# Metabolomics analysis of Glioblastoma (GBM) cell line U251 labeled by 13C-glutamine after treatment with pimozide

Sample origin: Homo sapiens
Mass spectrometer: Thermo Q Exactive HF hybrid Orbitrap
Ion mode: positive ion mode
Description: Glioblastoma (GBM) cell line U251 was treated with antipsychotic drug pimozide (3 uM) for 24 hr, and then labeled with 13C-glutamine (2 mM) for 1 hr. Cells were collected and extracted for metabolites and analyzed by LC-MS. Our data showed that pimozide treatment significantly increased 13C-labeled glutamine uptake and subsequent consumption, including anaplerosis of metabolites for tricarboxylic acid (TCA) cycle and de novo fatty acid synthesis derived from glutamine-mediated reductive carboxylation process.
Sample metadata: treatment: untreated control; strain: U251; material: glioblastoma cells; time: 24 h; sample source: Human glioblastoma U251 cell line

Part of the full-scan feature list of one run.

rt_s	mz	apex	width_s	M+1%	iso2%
553	185.165	9.9e5	7	-	-
554	199.180	2.4e5	8	-	-
558	502.002	2.5e5	63	-	-
559	209.078	1.8e5	82	-	-
559	253.104	1.8e5	84	-	-
561	311.146	2.9e5	139	-	-
561	177.102	1.9e5	3	-	-
561	343.172	2.2e5	130	22	-
561	369.187	1.8e5	134	-	-
561	339.140	1.5e5	84	-	-
561	262.164	4.6e5	9	-	-
562	258.108	4.4e5	3	13	-
562	280.090	4.4e5	3	14	-
562	285.130	4.4e5	116	-	-
562	102.115	1.7e5	72	-	-
562	255.120	1.6e5	113	-	-
563	299.089	3.8e5	84	-	-
563	200.023	9.4e5	56	-	-
563	283.115	4.2e5	83	-	-
563	219.017	1.6e5	47	-	-
564	247.128	2.2e5	3	-	-
564	359.167	3.1e5	106	-	-
564	210.110	1.8e5	74	-	-
564	210.050	4.7e5	3	-	-
564	204.042	3.3e5	2	-	-
564	188.068	9.9e5	2	14	-
564	107.049	4.3e5	3	-	-
564	149.059	4.2e5	3	-	-
564	91.054	2.4e5	4	-	-
564	131.049	7.1e5	3	-	-
564	158.996	6.4e5	47	-	-
564	415.166	2.2e5	3	-	-
564	489.232	1.8e5	8	-	-
564	118.065	1.5e5	2	-	-
564	433.205	1.5e5	6	-	-
565	264.054	4.5e5	4	-	-
565	435.161	2.3e5	9	-	-
565	357.151	4.1e5	89	-	-
565	373.125	3.0e5	91	-	-
565	431.189	2.1e5	7	-	-
